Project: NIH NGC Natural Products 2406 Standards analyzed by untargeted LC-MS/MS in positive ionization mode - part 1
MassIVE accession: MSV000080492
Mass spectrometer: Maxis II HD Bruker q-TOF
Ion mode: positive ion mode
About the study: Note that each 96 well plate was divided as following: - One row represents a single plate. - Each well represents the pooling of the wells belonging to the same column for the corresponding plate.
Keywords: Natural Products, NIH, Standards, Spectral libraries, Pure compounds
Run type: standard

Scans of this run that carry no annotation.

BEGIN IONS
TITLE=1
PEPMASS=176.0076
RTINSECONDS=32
76.998 19
86.002 50
86.990 18
95.008 100
96.007 10
104.013 47
106.999 23
116.005 29
125.007 22
146.005 13
END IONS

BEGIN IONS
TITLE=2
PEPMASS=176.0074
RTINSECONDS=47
76.996 12
86.002 69
86.991 14
95.008 100
95.999 15
97.994 10
104.013 31
116.006 21
125.009 12
146.006 8
END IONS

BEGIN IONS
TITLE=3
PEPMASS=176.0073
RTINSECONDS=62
76.997 7
77.988 12
86.002 53
86.106 6
95.009 100
96.015 5
104.015 23
116.005 36
125.007 9
146.006 8
END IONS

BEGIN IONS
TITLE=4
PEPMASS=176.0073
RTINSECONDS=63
76.999 23
86.004 46
86.990 8
87.926 5
95.009 100
95.999 13
104.011 30
108.007 4
116.004 17
146.011 9
END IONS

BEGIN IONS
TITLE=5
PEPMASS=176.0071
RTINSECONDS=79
76.999 12
77.990 11
86.002 38
86.999 9
95.009 100
96.007 9
97.994 9
104.014 32
105.015 11
116.006 26
END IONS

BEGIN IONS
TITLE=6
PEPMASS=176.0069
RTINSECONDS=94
69.988 6
76.998 11
86.003 62
86.993 13
95.009 100
104.014 30
116.004 33
117.996 6
118.929 5
146.008 13
END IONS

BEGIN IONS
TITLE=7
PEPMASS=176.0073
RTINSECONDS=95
76.998 14
77.987 7
86.003 42
86.994 7
95.009 100
95.996 8
102.952 6
104.014 22
106.999 6
116.003 12
END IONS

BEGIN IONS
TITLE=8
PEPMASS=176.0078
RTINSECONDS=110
76.999 9
77.988 6
86.004 45
86.994 5
95.009 100
96.006 13
104.014 35
107.001 5
116.006 18
125.012 8
END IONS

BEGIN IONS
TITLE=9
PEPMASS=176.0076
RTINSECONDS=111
76.996 25
86.003 48
86.991 17
95.009 100
95.999 16
104.013 30
116.005 20
118.001 10
125.010 14
146.005 8
END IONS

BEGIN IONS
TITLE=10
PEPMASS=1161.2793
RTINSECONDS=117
287.055 100
288.058 14
449.109 47
450.113 9
END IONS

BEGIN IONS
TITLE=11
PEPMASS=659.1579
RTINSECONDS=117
287.055 100
288.057 11
449.110 27
450.112 4
END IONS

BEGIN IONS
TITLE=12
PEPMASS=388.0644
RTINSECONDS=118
134.997 22
146.996 28
158.997 56
183.000 22
189.998 24
203.013 25
253.039 28
287.055 100
310.048 25
361.026 28
END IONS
